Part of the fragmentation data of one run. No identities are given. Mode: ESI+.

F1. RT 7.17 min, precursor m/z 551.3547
1. 98.9856[18]
2. 149.0226[19]
3. 155.0109[22]
4. 184.0733[35]
5. 199.0917[19]
6. 369.3307[148]
7. 370.3453[15]
8. 382.2929[14]
9. 382.3358[20]
10. 465.2464[13]
11. 507.2972[22]
12. 548.3564[13]
13. 549.3724[158]
14. 551.3539[1000]

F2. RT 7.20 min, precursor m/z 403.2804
1. 108.0944[56]
2. 125.0977[49]
3. 137.1013[52]
4. 292.2770[55]
5. 296.2420[47]
6. 310.3136[94]
7. 355.0571[56]
8. 369.2921[49]
9. 382.2951[70]
10. 400.3819[61]
11. 401.2487[52]
12. 401.2840[86]
13. 401.3835[134]
14. 403.2828[1000]

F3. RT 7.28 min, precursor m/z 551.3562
1. 109.1050[9]
2. 111.0432[18]
3. 127.0354[10]
4. 171.0571[10]
5. 184.0761[32]
6. 199.0918[18]
7. 218.0814[9]
8. 287.1350[10]
9. 369.3308[31]
10. 425.2150[14]
11. 465.2394[10]
12. 549.2438[9]
13. 549.3770[129]
14. 551.3535[1000]

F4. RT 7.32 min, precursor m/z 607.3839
1. 184.0711[22]
2. 305.2050[28]
3. 325.2097[87]
4. 326.2135[21]
5. 331.2242[56]
6. 507.3289[37]
7. 565.1915[19]
8. 565.2327[50]
9. 565.3359[508]
10. 566.3324[149]
11. 567.3166[32]
12. 567.3477[31]
13. 605.4070[22]
14. 607.3881[1000]

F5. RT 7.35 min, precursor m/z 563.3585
1. 463.2986[48]
2. 521.3088[645]
3. 522.3086[233]
4. 523.3121[25]
5. 563.3616[1000]

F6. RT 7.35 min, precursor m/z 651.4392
1. 177.1318[9]
2. 184.0726[9]
3. 223.0968[9]
4. 243.1198[9]
5. 301.1375[14]
6. 349.2120[27]
7. 373.2320[16]
8. 375.2413[20]
9. 375.2621[19]
10. 376.2357[8]
11. 377.2748[9]
12. 609.3596[46]
13. 610.3674[20]
14. 651.4401[1000]

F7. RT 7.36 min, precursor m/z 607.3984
1. 171.0655[85]
2. 184.0766[125]
3. 188.0645[70]
4. 199.0949[63]
5. 203.0659[63]
6. 287.1461[84]
7. 301.1475[84]
8. 325.2014[73]
9. 331.2308[155]
10. 413.3684[77]
11. 565.3345[1000]
12. 566.3346[230]
13. 567.3075[67]
14. 605.4068[135]

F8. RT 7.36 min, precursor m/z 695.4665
1. 149.0582[13]
2. 184.0708[56]
3. 259.1090[18]
4. 276.1351[14]
5. 301.1375[45]
6. 305.2181[16]
7. 325.1856[12]
8. 410.2546[16]
9. 413.2443[16]
10. 414.2586[13]
11. 653.3497[12]
12. 653.4039[12]
13. 693.4413[12]
14. 695.4688[1000]

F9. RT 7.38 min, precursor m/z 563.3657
1. 111.0425[40]
2. 127.0382[59]
3. 142.9395[41]
4. 171.0685[90]
5. 195.0054[48]
6. 437.2422[44]
7. 463.3105[44]
8. 521.1976[46]
9. 521.3075[1000]
10. 522.3117[354]
11. 523.3112[68]
12. 560.2460[41]
13. 561.3798[48]
14. 561.4080[47]

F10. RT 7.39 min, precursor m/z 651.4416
1. 133.0845[16]
2. 171.0620[12]
3. 184.0711[33]
4. 185.0690[17]
5. 214.1027[12]
6. 229.0922[12]
7. 259.1227[14]
8. 305.1985[12]
9. 307.2323[14]
10. 375.2297[19]
11. 375.2803[12]
12. 609.2950[11]
13. 609.3619[31]
14. 651.4427[1000]

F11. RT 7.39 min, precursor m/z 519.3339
1. 127.0368[31]
2. 149.0227[262]
3. 184.0726[41]
4. 419.2733[39]
5. 477.2782[1000]
6. 478.2855[325]
7. 479.2820[50]
8. 486.2670[50]

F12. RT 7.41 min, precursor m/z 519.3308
1. 148.0062[65]
2. 149.0241[177]
3. 184.0753[44]
4. 419.2726[56]
5. 477.2809[1000]
6. 478.2831[220]
7. 479.2979[32]
8. 486.2588[86]
9. 517.3516[35]

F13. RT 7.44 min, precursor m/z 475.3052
1. 184.0730[34]
2. 307.1238[40]
3. 433.2544[1000]
4. 434.2576[301]
5. 435.2580[59]
6. 444.3961[74]

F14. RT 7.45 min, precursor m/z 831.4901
1. 149.0587[118]
2. 150.0567[24]
3. 184.0739[348]
4. 375.2030[30]
5. 405.2900[20]
6. 407.2474[24]
7. 411.2470[25]
8. 413.2640[41]
9. 445.0929[61]
10. 447.0901[46]
11. 827.5635[28]
12. 828.5692[27]
13. 829.5291[47]
14. 831.4885[1000]

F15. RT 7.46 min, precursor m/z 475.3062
1. 127.0349[34]
2. 171.0580[32]
3. 184.0741[71]
4. 307.1189[33]
5. 349.1947[54]
6. 419.2819[39]
7. 433.1761[61]
8. 433.2552[1000]
9. 434.2575[312]
10. 435.2657[35]
11. 444.3990[85]
12. 445.3920[35]
13. 473.2869[43]

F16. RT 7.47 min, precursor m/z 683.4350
1. 184.0657[39]
2. 227.1179[14]
3. 243.1105[12]
4. 301.1353[16]
5. 301.2093[33]
6. 353.2661[16]
7. 375.2306[72]
8. 376.1772[13]
9. 503.3714[13]
10. 680.3943[12]
11. 680.4213[19]
12. 681.3910[28]
13. 681.4503[32]
14. 683.4333[1000]

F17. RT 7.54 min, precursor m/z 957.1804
1. 149.0233[1000]
2. 150.0272[91]
3. 167.0322[35]
4. 205.0850[142]
5. 245.0763[116]
6. 299.1229[129]
7. 417.0248[278]
8. 418.0291[63]
9. 419.0226[172]
10. 489.0825[524]
11. 490.0857[141]
12. 491.0798[342]
13. 492.0855[79]
14. 493.0795[41]

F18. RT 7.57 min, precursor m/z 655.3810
1. 149.0592[17]
2. 184.0712[16]
3. 231.0566[13]
4. 301.1420[14]
5. 327.2295[26]
6. 371.2274[35]
7. 377.2375[142]
8. 569.2783[11]
9. 570.2585[9]
10. 652.3868[9]
11. 653.3108[16]
12. 653.3601[18]
13. 653.4253[114]
14. 655.3785[1000]

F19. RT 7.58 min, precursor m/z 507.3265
1. 111.0454[14]
2. 127.0386[16]
3. 147.0839[44]
4. 243.1217[18]
5. 381.1949[31]
6. 445.4160[16]
7. 462.2676[15]
8. 467.3488[27]
9. 478.3116[22]
10. 478.3777[164]
11. 504.4455[15]
12. 505.3252[42]
13. 505.3743[29]
14. 507.3281[1000]

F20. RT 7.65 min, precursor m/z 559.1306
1. 149.0234[136]
2. 150.0272[52]
3. 159.0796[75]
4. 160.0829[70]
5. 203.0696[225]
6. 204.0752[133]
7. 223.0638[73]
8. 225.0480[71]
9. 227.0410[71]
10. 287.0099[41]
11. 299.0612[57]
12. 301.0592[69]
13. 357.0637[75]
14. 559.1288[1000]

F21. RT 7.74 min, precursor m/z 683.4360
1. 149.0236[20]
2. 184.0734[30]
3. 203.0693[16]
4. 301.1303[37]
5. 327.2260[108]
6. 349.1938[19]
7. 403.2798[21]
8. 679.4865[23]
9. 680.4027[20]
10. 680.4920[66]
11. 680.9322[16]
12. 681.0162[18]
13. 681.4464[25]
14. 683.4355[1000]

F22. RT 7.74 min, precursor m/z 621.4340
1. 331.9562[107]
2. 351.9564[121]
3. 393.9707[221]
4. 395.9720[107]
5. 413.9767[170]
6. 415.9638[181]
7. 455.9860[267]
8. 457.9991[71]
9. 475.9924[195]
10. 477.9878[393]
11. 540.0082[1000]
12. 541.0056[121]
13. 558.0190[251]
14. 621.4363[850]

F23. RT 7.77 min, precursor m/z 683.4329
1. 184.0722[32]
2. 301.1414[77]
3. 302.1356[25]
4. 327.2303[46]
5. 333.2480[17]
6. 349.0099[15]
7. 403.3134[17]
8. 407.3089[18]
9. 679.4755[45]
10. 680.4210[39]
11. 680.4830[158]
12. 681.4391[56]
13. 681.4843[70]
14. 683.4343[1000]

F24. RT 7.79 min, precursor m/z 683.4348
1. 184.0736[49]
2. 201.1615[15]
3. 283.2659[15]
4. 292.2287[17]
5. 301.1388[42]
6. 327.2301[35]
7. 403.3201[21]
8. 487.2819[28]
9. 679.4479[28]
10. 679.4785[29]
11. 680.3953[27]
12. 680.4745[163]
13. 681.4817[51]
14. 683.4349[1000]

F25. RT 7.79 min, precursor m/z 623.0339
1. 289.9449[102]
2. 331.9559[112]
3. 351.9635[141]
4. 393.9633[187]
5. 413.9714[213]
6. 415.9632[103]
7. 455.9888[191]
8. 475.9960[288]
9. 477.9872[451]
10. 540.0051[982]
11. 541.0083[142]
12. 558.0148[295]
13. 621.4197[271]
14. 623.0329[1000]

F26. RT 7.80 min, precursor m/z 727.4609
1. 135.0029[23]
2. 159.0755[21]
3. 177.0876[27]
4. 184.0732[319]
5. 282.2867[21]
6. 289.1482[20]
7. 301.1372[170]
8. 302.1371[65]
9. 666.4889[24]
10. 723.5073[163]
11. 724.5087[298]
12. 725.4297[41]
13. 725.5070[81]
14. 727.4648[1000]

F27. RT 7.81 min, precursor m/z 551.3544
1. 149.0227[43]
2. 171.0661[17]
3. 184.0738[18]
4. 199.0926[17]
5. 203.0388[18]
6. 203.0705[214]
7. 225.0407[20]
8. 309.1617[23]
9. 510.3634[16]
10. 548.3264[16]
11. 548.3685[33]
12. 549.3641[23]
13. 549.4089[40]
14. 551.3530[1000]

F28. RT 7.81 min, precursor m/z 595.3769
1. 111.0410[16]
2. 171.0547[15]
3. 182.1274[25]
4. 184.0612[23]
5. 213.1226[14]
6. 225.1124[15]
7. 243.1286[14]
8. 592.2874[16]
9. 592.4182[95]
10. 593.3177[36]
11. 593.3654[17]
12. 593.4264[47]
13. 593.5342[15]
14. 595.3816[1000]

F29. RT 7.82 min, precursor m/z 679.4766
1. 121.0604[21]
2. 133.0882[32]
3. 177.1095[22]
4. 184.0612[25]
5. 200.9407[34]
6. 243.1235[26]
7. 245.0243[31]
8. 247.2079[50]
9. 253.1455[18]
10. 291.2283[28]
11. 544.2772[30]
12. 545.2834[29]
13. 677.3953[27]
14. 679.4770[1000]

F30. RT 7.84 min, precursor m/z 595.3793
1. 116.0701[15]
2. 171.0541[12]
3. 184.0499[13]
4. 184.0764[21]
5. 185.0666[12]
6. 199.0968[17]
7. 200.1001[20]
8. 287.1395[14]
9. 493.3035[13]
10. 509.2672[19]
11. 592.4230[139]
12. 593.3363[18]
13. 593.4238[52]
14. 595.3788[1000]

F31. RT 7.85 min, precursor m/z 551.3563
1. 171.0632[19]
2. 184.0773[16]
3. 203.0703[108]
4. 215.0802[18]
5. 287.1464[14]
6. 295.1978[16]
7. 462.2643[30]
8. 465.2485[22]
9. 547.4036[14]
10. 548.3433[33]
11. 548.3994[97]
12. 549.3772[52]
13. 549.4037[51]
14. 551.3564[1000]

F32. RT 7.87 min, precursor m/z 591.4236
1. 121.0722[19]
2. 147.0879[17]
3. 155.0645[30]
4. 156.0703[22]
5. 165.0952[17]
6. 182.1280[22]
7. 184.0734[60]
8. 199.0830[24]
9. 243.0959[16]
10. 247.2109[40]
11. 262.1014[17]
12. 291.2372[33]
13. 589.4001[35]
14. 591.4219[1000]

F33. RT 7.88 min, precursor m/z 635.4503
1. 149.0263[29]
2. 158.9647[22]
3. 174.9564[27]
4. 177.1455[21]
5. 215.0892[26]
6. 247.1806[23]
7. 291.2294[43]
8. 292.2217[23]
9. 301.1384[64]
10. 303.1344[22]
11. 509.3069[20]
12. 617.4473[26]
13. 633.4136[33]
14. 635.4459[1000]

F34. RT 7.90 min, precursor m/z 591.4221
1. 133.0883[27]
2. 155.0584[28]
3. 168.1247[23]
4. 171.0632[24]
5. 185.0693[17]
6. 203.0377[15]
7. 243.1198[33]
8. 247.1980[26]
9. 291.2258[17]
10. 465.2589[21]
11. 588.3447[15]
12. 588.4120[14]
13. 589.4144[45]
14. 591.4233[1000]

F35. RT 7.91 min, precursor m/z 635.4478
1. 95.0773[23]
2. 172.9595[25]
3. 184.0739[38]
4. 188.0650[34]
5. 216.0817[28]
6. 226.9514[52]
7. 245.0942[37]
8. 291.2285[26]
9. 301.1346[30]
10. 301.1507[36]
11. 633.3647[26]
12. 633.4152[31]
13. 633.4499[50]
14. 635.4465[1000]

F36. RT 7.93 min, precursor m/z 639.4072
1. 164.9201[17]
2. 171.0612[17]
3. 184.0701[22]
4. 215.0882[19]
5. 264.2732[21]
6. 302.1307[20]
7. 310.9278[16]
8. 363.2851[17]
9. 553.2985[21]
10. 597.4245[15]
11. 635.4183[19]
12. 636.4539[171]
13. 637.4603[59]
14. 639.4068[1000]

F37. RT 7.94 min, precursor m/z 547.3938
1. 104.1078[26]
2. 121.0666[45]
3. 155.0715[39]
4. 171.0623[32]
5. 184.0721[24]
6. 188.0696[36]
7. 207.9975[33]
8. 215.0861[40]
9. 307.1809[25]
10. 487.2774[24]
11. 544.2706[160]
12. 545.2535[75]
13. 545.3720[35]
14. 547.3964[1000]

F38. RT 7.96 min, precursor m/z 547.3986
1. 171.0667[38]
2. 184.0773[36]
3. 199.0831[39]
4. 291.2278[72]
5. 293.1743[37]
6. 421.2573[58]
7. 443.2451[36]
8. 507.3438[35]
9. 514.4646[42]
10. 544.2664[302]
11. 545.2171[81]
12. 545.2765[119]
13. 545.3768[81]
14. 547.3965[1000]

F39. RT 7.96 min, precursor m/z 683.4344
1. 174.9523[59]
2. 190.9679[44]
3. 192.9644[58]
4. 245.0147[45]
5. 247.0130[145]
6. 248.0071[38]
7. 249.0071[38]
8. 301.1346[29]
9. 544.2665[53]
10. 680.4546[65]
11. 680.4991[64]
12. 681.2690[30]
13. 681.3824[39]
14. 683.4333[1000]

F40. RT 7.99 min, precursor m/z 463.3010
1. 98.0101[36]
2. 229.1676[40]
3. 329.2477[37]
4. 337.1716[61]
5. 423.3028[72]
6. 423.3340[113]
7. 424.3214[41]
8. 441.3219[47]
9. 444.3630[47]
10. 460.3417[65]
11. 461.2747[63]
12. 461.3231[79]
13. 461.3553[65]
14. 463.3027[1000]

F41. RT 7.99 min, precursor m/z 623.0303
1. 289.9413[92]
2. 331.9487[192]
3. 351.9556[118]
4. 393.9792[312]
5. 413.9727[132]
6. 415.9680[137]
7. 455.9853[206]
8. 475.9902[224]
9. 477.9894[423]
10. 540.0084[928]
11. 541.0172[103]
12. 558.0120[437]
13. 621.4305[223]
14. 623.0297[1000]

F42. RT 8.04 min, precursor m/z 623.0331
1. 329.2455[187]
2. 331.9588[169]
3. 351.9629[107]
4. 393.9720[177]
5. 413.9768[211]
6. 415.9705[198]
7. 455.9857[202]
8. 475.9898[235]
9. 477.9857[375]
10. 540.0054[1000]
11. 541.0087[137]
12. 558.0106[255]
13. 621.4263[92]
14. 623.0295[761]

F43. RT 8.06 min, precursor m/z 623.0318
1. 291.9399[103]
2. 331.9483[136]
3. 351.9596[120]
4. 393.9713[361]
5. 413.9766[171]
6. 415.9786[194]
7. 455.9830[291]
8. 475.9901[246]
9. 477.9913[474]
10. 540.0051[1000]
11. 541.0118[210]
12. 558.0209[397]
13. 621.4315[112]
14. 623.0318[928]

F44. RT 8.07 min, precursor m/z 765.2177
1. 149.0255[106]
2. 175.0726[52]
3. 184.0745[137]
4. 203.0700[78]
5. 245.0762[175]
6. 351.0818[52]
7. 353.1693[524]
8. 354.1756[85]
9. 519.2010[60]
10. 521.2127[112]
11. 575.2598[1000]
12. 576.2639[336]
13. 577.2601[73]
14. 765.2198[396]

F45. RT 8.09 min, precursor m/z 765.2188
1. 149.0251[86]
2. 175.0749[57]
3. 201.0536[49]
4. 203.0691[72]
5. 245.0784[202]
6. 353.1702[626]
7. 354.1736[128]
8. 489.0822[38]
9. 519.2028[47]
10. 521.2115[77]
11. 575.2599[1000]
12. 576.2632[306]
13. 577.2689[60]
14. 765.2179[269]

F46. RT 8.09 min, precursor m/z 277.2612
1. 95.0603[217]
2. 108.0622[72]
3. 121.0289[40]
4. 129.0658[34]
5. 135.0959[39]
6. 142.0816[35]
7. 144.0999[38]
8. 149.0222[597]
9. 190.0448[38]
10. 191.0838[40]
11. 204.1074[38]
12. 233.1364[38]
13. 248.2352[37]
14. 277.2643[1000]

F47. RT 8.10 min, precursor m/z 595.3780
1. 165.0968[37]
2. 171.0608[27]
3. 184.0765[39]
4. 199.0933[36]
5. 200.9536[31]
6. 301.1404[49]
7. 302.1329[27]
8. 325.1924[30]
9. 332.1764[25]
10. 592.4178[28]
11. 593.3071[27]
12. 593.3992[46]
13. 593.4585[78]
14. 595.3788[1000]

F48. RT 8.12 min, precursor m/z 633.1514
1. 149.0243[65]
2. 223.0634[24]
3. 224.0647[27]
4. 225.0436[33]
5. 226.0470[26]
6. 287.0074[27]
7. 299.0613[23]
8. 300.0651[27]
9. 301.0587[31]
10. 355.0694[32]
11. 356.0696[34]
12. 357.0642[83]
13. 358.0594[33]
14. 633.1491[1000]

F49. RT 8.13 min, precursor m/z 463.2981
1. 95.0861[40]
2. 135.0074[122]
3. 184.0691[39]
4. 185.1319[42]
5. 188.0707[41]
6. 201.1594[61]
7. 207.1055[47]
8. 215.1818[82]
9. 269.1576[40]
10. 335.3485[41]
11. 461.2398[43]
12. 461.2692[42]
13. 461.3561[44]
14. 463.2998[1000]

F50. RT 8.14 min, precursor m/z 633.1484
1. 149.0254[21]
2. 223.0619[38]
3. 225.0437[25]
4. 227.0389[21]
5. 287.0056[20]
6. 299.0602[37]
7. 300.0589[24]
8. 301.0539[27]
9. 355.0665[21]
10. 356.0650[23]
11. 357.0690[55]
12. 358.0663[23]
13. 361.0216[20]
14. 633.1483[1000]

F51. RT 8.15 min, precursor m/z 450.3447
1. 142.0513[58]
2. 151.1396[32]
3. 159.0923[62]
4. 171.1004[31]
5. 226.1306[32]
6. 238.1004[60]
7. 253.1180[144]
8. 254.1230[48]
9. 264.2618[36]
10. 302.1909[31]
11. 423.3326[35]
12. 448.2813[42]
13. 448.3439[74]
14. 450.3477[1000]

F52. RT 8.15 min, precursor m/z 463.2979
1. 126.0250[57]
2. 133.1059[58]
3. 135.0072[69]
4. 158.0548[55]
5. 175.0814[53]
6. 190.9202[57]
7. 339.2639[55]
8. 341.2957[68]
9. 342.2911[53]
10. 393.2952[54]
11. 425.3397[141]
12. 461.2378[61]
13. 461.3462[99]
14. 463.3037[1000]

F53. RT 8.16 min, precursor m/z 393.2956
1. 135.1196[40]
2. 148.9789[38]
3. 149.0248[1000]
4. 150.0303[125]
5. 167.0248[83]
6. 184.0736[75]
7. 212.8203[46]
8. 264.2688[77]
9. 281.1735[48]

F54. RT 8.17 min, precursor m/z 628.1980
1. 167.0532[182]
2. 223.0652[817]
3. 225.0394[358]
4. 285.0076[624]
5. 299.0588[1000]
6. 300.0636[265]
7. 303.0163[245]
8. 355.0649[982]
9. 356.0700[262]
10. 357.0713[172]
11. 359.0274[368]
12. 360.0276[204]
13. 371.0945[184]
14. 625.3790[173]

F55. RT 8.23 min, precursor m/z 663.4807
1. 171.0609[18]
2. 184.0738[12]
3. 199.0939[7]
4. 200.9528[13]
5. 215.0703[7]
6. 215.0932[7]
7. 243.1194[9]
8. 264.2708[7]
9. 287.1471[7]
10. 288.1505[6]
11. 425.2185[8]
12. 661.3920[7]
13. 661.4373[11]
14. 663.4795[1000]

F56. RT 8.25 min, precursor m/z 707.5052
1. 184.0731[35]
2. 185.0747[6]
3. 367.2690[6]
4. 705.3254[8]
5. 707.5060[1000]

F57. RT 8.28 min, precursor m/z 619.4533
1. 127.0387[11]
2. 155.0679[12]
3. 171.0633[12]
4. 287.1463[12]
5. 393.9702[19]
6. 413.9669[12]
7. 415.9681[11]
8. 455.9635[10]
9. 475.9928[12]
10. 477.9821[26]
11. 540.0012[57]
12. 557.9814[10]
13. 558.0208[16]
14. 619.4522[1000]

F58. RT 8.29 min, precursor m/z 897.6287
1. 133.0838[10]
2. 135.0017[7]
3. 158.9441[6]
4. 184.0726[17]
5. 216.9278[9]
6. 226.9484[13]
7. 341.3102[6]
8. 361.2823[6]
9. 418.3828[7]
10. 488.8970[9]
11. 544.2621[10]
12. 771.4970[7]
13. 895.6016[14]
14. 897.6297[1000]

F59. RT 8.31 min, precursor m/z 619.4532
1. 127.0388[8]
2. 155.0673[11]
3. 171.0635[14]
4. 331.9530[13]
5. 351.9604[8]
6. 393.9692[16]
7. 413.9790[8]
8. 415.9710[9]
9. 455.9854[9]
10. 477.9919[19]
11. 539.9980[35]
12. 541.0131[8]
13. 558.0236[19]
14. 619.4532[1000]

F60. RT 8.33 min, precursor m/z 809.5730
1. 146.9827[12]
2. 184.0733[153]
3. 185.0754[7]
4. 807.5708[10]
5. 809.5751[1000]

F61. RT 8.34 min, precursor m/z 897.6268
1. 184.0737[6]
2. 897.6269[1000]

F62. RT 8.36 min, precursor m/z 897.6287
1. 897.2662[5]
2. 897.6275[1000]

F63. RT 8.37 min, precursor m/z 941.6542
1. 133.0848[6]
2. 184.0747[6]
3. 226.9428[6]
4. 941.6542[1000]

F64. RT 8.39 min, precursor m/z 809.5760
1. 184.0732[50]
2. 809.5768[1000]

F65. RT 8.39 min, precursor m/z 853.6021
1. 853.6033[1000]

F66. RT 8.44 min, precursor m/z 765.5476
1. 765.5479[1000]

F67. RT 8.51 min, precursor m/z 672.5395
1. 121.0619[314]
2. 133.0863[768]
3. 135.0795[283]
4. 147.0805[376]
5. 149.0955[404]
6. 163.1095[211]
7. 165.0928[592]
8. 177.1123[525]
9. 209.1150[487]
10. 247.1978[252]
11. 291.2292[1000]
12. 292.2390[214]
13. 403.2291[580]
14. 529.3743[610]

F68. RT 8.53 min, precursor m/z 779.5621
1. 146.9811[29]
2. 184.0727[798]
3. 185.0773[39]
4. 779.5641[1000]

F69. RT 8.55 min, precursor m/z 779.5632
1. 146.9852[23]
2. 184.0740[593]
3. 185.0750[30]
4. 779.5657[1000]

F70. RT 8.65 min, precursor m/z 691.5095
1. 184.0721[7]
2. 199.0922[7]
3. 689.4285[6]
4. 689.9293[6]
5. 691.5089[1000]

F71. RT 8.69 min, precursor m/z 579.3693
1. 98.9866[75]
2. 142.9379[71]
3. 164.9257[94]
4. 165.0927[163]
5. 209.1180[70]
6. 301.1390[458]
7. 302.1453[144]
8. 551.3438[72]
9. 576.4325[72]
10. 577.2715[116]
11. 577.3398[96]
12. 577.3967[189]
13. 577.4457[191]
14. 579.3642[1000]

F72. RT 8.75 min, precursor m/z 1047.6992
1. 131.0636[19]
2. 158.9677[20]
3. 175.0914[17]
4. 200.9516[20]
5. 226.9547[54]
6. 264.2615[23]
7. 572.8466[21]
8. 666.4739[61]
9. 667.4756[26]
10. 725.5553[105]
11. 726.5444[39]
12. 726.5876[34]
13. 1045.6941[23]
14. 1047.6946[1000]

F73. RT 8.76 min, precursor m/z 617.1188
1. 171.0622[23]
2. 184.8899[19]
3. 223.0644[64]
4. 225.0514[80]
5. 226.0576[33]
6. 227.0487[26]
7. 270.9718[18]
8. 285.0132[25]
9. 299.0591[66]
10. 300.0541[47]
11. 301.0566[59]
12. 356.0682[40]
13. 357.0753[36]
14. 617.1193[1000]

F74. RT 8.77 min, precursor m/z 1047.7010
1. 158.9617[22]
2. 226.9594[28]
3. 378.9225[23]
4. 542.4432[24]
5. 542.4922[27]
6. 666.4486[29]
7. 666.4816[49]
8. 667.4830[34]
9. 725.5176[99]
10. 725.5579[103]
11. 726.5546[53]
12. 727.5684[23]
13. 1045.6852[31]
14. 1047.6995[1000]

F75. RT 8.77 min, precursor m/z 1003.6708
1. 184.0744[33]
2. 200.9563[24]
3. 219.1259[16]
4. 226.9460[34]
5. 336.9332[16]
6. 666.4865[31]
7. 667.4821[22]
8. 725.5589[77]
9. 726.5544[26]
10. 727.5721[18]
11. 800.5247[15]
12. 999.7199[18]
13. 1001.6539[23]
14. 1003.6705[1000]

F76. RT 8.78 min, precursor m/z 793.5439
1. 146.9819[301]
2. 184.0730[422]
3. 226.9559[80]
4. 270.9686[64]
5. 542.4908[913]
6. 543.4890[447]
7. 544.5016[74]
8. 649.5195[75]
9. 666.4816[1000]
10. 667.3817[73]
11. 667.4937[256]
12. 668.4880[139]
13. 725.5583[767]
14. 726.5611[318]

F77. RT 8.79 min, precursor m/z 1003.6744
1. 146.9847[12]
2. 175.0987[25]
3. 184.0721[28]
4. 226.9510[21]
5. 270.9750[21]
6. 404.9103[16]
7. 542.4782[18]
8. 666.4786[39]
9. 667.4412[14]
10. 725.4745[23]
11. 725.5455[61]
12. 726.5632[40]
13. 1000.6933[14]
14. 1003.6710[1000]

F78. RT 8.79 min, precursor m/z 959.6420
1. 131.0703[24]
2. 226.9480[16]
3. 247.2059[11]
4. 542.4953[19]
5. 666.4891[39]
6. 667.4846[18]
7. 725.4585[14]
8. 725.5588[58]
9. 726.5552[35]
10. 823.6459[11]
11. 955.6790[16]
12. 956.6982[10]
13. 957.6649[15]
14. 959.6425[1000]

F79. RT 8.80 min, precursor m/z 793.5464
1. 146.9811[98]
2. 184.0713[210]
3. 226.9524[92]
4. 542.4885[874]
5. 543.4893[257]
6. 544.4936[70]
7. 666.3698[107]
8. 666.4819[1000]
9. 667.4835[480]
10. 668.4644[62]
11. 668.4946[83]
12. 725.5515[769]
13. 726.5585[380]
14. 727.5588[67]

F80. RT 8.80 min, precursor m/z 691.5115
1. 142.9377[30]
2. 158.9685[68]
3. 184.0736[145]
4. 200.9525[39]
5. 216.9216[60]
6. 218.9225[35]
7. 226.9503[96]
8. 232.1001[26]
9. 303.1520[23]
10. 310.9222[26]
11. 352.9075[26]
12. 429.3231[30]
13. 689.5309[38]
14. 691.5147[1000]

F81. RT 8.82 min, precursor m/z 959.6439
1. 175.0988[17]
2. 226.9505[36]
3. 394.8948[13]
4. 429.3281[19]
5. 515.3716[11]
6. 542.4895[35]
7. 544.2816[21]
8. 666.4825[32]
9. 725.5584[80]
10. 726.5650[42]
11. 955.6945[13]
12. 956.6497[14]
13. 957.6418[28]
14. 959.6413[1000]

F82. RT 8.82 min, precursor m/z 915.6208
1. 146.9839[17]
2. 158.9652[12]
3. 200.9437[14]
4. 469.3557[147]
5. 470.3406[40]
6. 470.3665[49]
7. 542.4674[12]
8. 542.4962[14]
9. 666.4825[16]
10. 725.5576[41]
11. 726.5620[10]
12. 912.6331[44]
13. 913.6409[20]
14. 915.6159[1000]

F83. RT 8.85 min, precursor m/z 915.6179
1. 336.9322[21]
2. 469.2717[13]
3. 469.3274[38]
4. 469.3608[40]
5. 542.4882[23]
6. 544.2507[13]
7. 666.5009[29]
8. 667.4890[24]
9. 725.5560[48]
10. 912.6320[18]
11. 913.5740[19]
12. 913.6166[23]
13. 913.6689[12]
14. 915.6169[1000]

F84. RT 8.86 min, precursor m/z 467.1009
1. 121.0714[33]
2. 131.0925[36]
3. 134.9828[44]
4. 167.0574[47]
5. 194.0648[34]
6. 215.1826[33]
7. 226.0470[44]
8. 329.1711[37]
9. 464.3110[74]
10. 465.3047[44]
11. 465.3876[99]
12. 467.0985[1000]

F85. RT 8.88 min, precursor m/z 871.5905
1. 134.9979[14]
2. 146.9812[17]
3. 184.0712[28]
4. 200.9503[12]
5. 226.9509[36]
6. 270.9576[11]
7. 320.8707[10]
8. 336.9319[13]
9. 542.4905[18]
10. 544.2774[13]
11. 621.4868[11]
12. 666.4581[13]
13. 868.6261[10]
14. 871.5915[1000]

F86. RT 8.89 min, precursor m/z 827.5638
1. 146.9829[25]
2. 158.9650[10]
3. 184.0735[55]
4. 226.9504[16]
5. 305.9803[29]
6. 313.1797[15]
7. 553.3848[10]
8. 643.4775[9]
9. 666.4844[13]
10. 823.6056[10]
11. 824.5078[10]
12. 824.5799[10]
13. 825.4790[9]
14. 827.5649[1000]

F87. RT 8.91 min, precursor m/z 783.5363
1. 146.9821[62]
2. 184.0732[434]
3. 200.9454[27]
4. 542.4765[60]
5. 543.4879[31]
6. 599.4752[31]
7. 666.4783[78]
8. 667.4886[44]
9. 725.5561[54]
10. 726.5664[31]
11. 779.5684[25]
12. 780.5527[47]
13. 781.1878[388]
14. 783.5334[1000]

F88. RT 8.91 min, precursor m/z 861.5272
1. 146.9811[206]
2. 200.9538[96]
3. 413.2601[116]
4. 542.4839[821]
5. 543.4268[107]
6. 543.4905[206]
7. 544.4956[119]
8. 666.4801[1000]
9. 667.4735[338]
10. 668.4845[94]
11. 725.5589[914]
12. 726.5513[495]
13. 727.5553[114]
14. 859.5233[120]

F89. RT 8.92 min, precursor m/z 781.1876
1. 184.0722[70]
2. 299.0618[19]
3. 300.0614[19]
4. 301.0547[21]
5. 355.0666[30]
6. 356.0689[36]
7. 357.0685[35]
8. 359.0250[21]
9. 360.0290[16]
10. 361.0189[20]
11. 371.0996[15]
12. 666.4709[16]
13. 779.5556[16]
14. 781.1863[1000]

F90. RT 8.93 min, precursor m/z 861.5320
1. 101.0688[112]
2. 146.9832[169]
3. 216.9252[239]
4. 226.9543[188]
5. 542.4312[123]
6. 542.4894[1000]
7. 543.4878[353]
8. 666.4129[149]
9. 666.4826[843]
10. 667.4861[307]
11. 725.5529[586]
12. 726.5522[393]
13. 727.5701[113]
14. 859.5372[162]

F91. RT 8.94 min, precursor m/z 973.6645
1. 200.9450[74]
2. 226.9489[226]
3. 270.9605[77]
4. 362.9153[100]
5. 430.9133[107]
6. 542.4308[75]
7. 543.5063[98]
8. 666.4827[185]
9. 667.5049[80]
10. 725.5168[109]
11. 725.5545[112]
12. 726.5440[102]
13. 766.5586[111]
14. 973.6653[1000]

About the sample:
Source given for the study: animalia
Instrument: maXis
Preparation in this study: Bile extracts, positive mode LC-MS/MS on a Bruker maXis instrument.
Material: bile
Method: positive mode LC-MS/MS, maXis
Project: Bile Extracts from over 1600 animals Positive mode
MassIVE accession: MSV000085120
